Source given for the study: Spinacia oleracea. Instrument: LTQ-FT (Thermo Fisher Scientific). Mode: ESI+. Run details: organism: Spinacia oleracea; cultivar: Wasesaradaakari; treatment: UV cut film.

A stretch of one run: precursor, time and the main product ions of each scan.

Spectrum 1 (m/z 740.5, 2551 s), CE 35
{"peak_mz": [599.4],
 "abundance": [100]}

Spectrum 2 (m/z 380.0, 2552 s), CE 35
{"peak_mz": [310.0,311.0,312.0],
 "abundance": [10,34,100]}

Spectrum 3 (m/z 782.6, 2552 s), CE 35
{"peak_mz": [263.2,314.2,359.4,360.2,478.4,496.3,526.2,543.9,555.5,598.5,599.4,608.0,628.6,640.5,641.3,652.1,653.2,698.7,707.7,722.4,723.9,739.5,745.9,763.1],
 "abundance": [10,9,8,7,65,100,94,7,9,14,10,14,7,14,10,14,14,6,9,35,8,13,14,4]}

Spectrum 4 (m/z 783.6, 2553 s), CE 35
{"peak_mz": [246.0,276.4,310.2,421.8,455.0,478.5,479.5,496.8,526.5,527.2,544.8,575.3,600.0,642.4,708.5,714.5,724.4],
 "abundance": [11,13,6,12,9,68,15,21,66,100,17,8,9,10,16,8,28]}

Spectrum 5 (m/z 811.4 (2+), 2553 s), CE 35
{"peak_mz": [308.2,538.3,611.7,666.1,667.0,672.0,680.0,681.0,722.6,723.5,727.5,728.3,736.5,737.4,788.0,788.9,793.5,994.3,995.4,1065.4,1066.4,1067.4,1164.4,1165.5,1166.6,1221.5,1222.5,1223.5],
 "abundance": [3,2,2,23,6,2,71,19,20,4,7,2,100,20,20,2,7,3,3,10,5,3,17,14,5,11,10,3]}

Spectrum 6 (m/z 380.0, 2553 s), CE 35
{"peak_mz": [310.1,311.2,312.0],
 "abundance": [10,40,100]}

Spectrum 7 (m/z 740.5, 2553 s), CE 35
{"peak_mz": [599.4],
 "abundance": [100]}

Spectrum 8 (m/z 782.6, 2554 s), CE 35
{"peak_mz": [237.0,291.6,305.6,339.3,341.7,369.0,419.5,452.2,478.3,496.3,500.7,512.2,526.3,530.5,544.4,639.4,640.4,641.4,651.6,693.8,708.0,722.5,723.2,736.3,760.0],
 "abundance": [5,8,3,5,4,7,6,6,73,56,4,6,100,6,7,4,18,14,10,14,4,7,34,6,23]}

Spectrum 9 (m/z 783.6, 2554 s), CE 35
{"peak_mz": [251.2,258.2,428.4,430.5,456.5,471.4,478.4,479.3,496.3,497.4,501.2,526.3,527.3,544.1,545.1,599.6,600.5,641.8,654.4,722.3,723.6,724.3,755.4,765.2],
 "abundance": [27,5,6,8,27,7,56,38,100,53,9,84,13,9,7,15,24,20,27,14,64,29,18,10]}

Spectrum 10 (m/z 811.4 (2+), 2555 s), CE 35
{"peak_mz": [308.2,555.3,665.8,666.6,680.1,681.0,722.6,723.6,727.6,728.4,736.6,737.5,788.3,792.9,793.9,994.4,995.5,1065.4,1066.3,1164.5,1165.4,1166.5,1221.5,1222.6,1223.7],
 "abundance": [3,2,10,17,72,17,17,3,5,2,100,22,22,5,5,6,2,7,6,17,18,5,11,8,2]}

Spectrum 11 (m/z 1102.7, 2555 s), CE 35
{"peak_mz": [339.3,357.1,391.2,485.3,486.2,487.2,504.1,598.8,607.2,608.2,637.4,647.2,648.4,665.3,666.2,745.4,746.4,875.2,876.2,891.3,892.2,893.3,971.4,989.3,1043.2,1044.4,1083.6,1084.6],
 "abundance": [5,4,9,24,23,7,5,4,12,12,4,25,29,100,96,4,5,5,7,5,10,5,6,5,6,21,14,31]}

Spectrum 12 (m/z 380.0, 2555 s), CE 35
{"peak_mz": [310.0,311.0,312.0],
 "abundance": [7,24,100]}
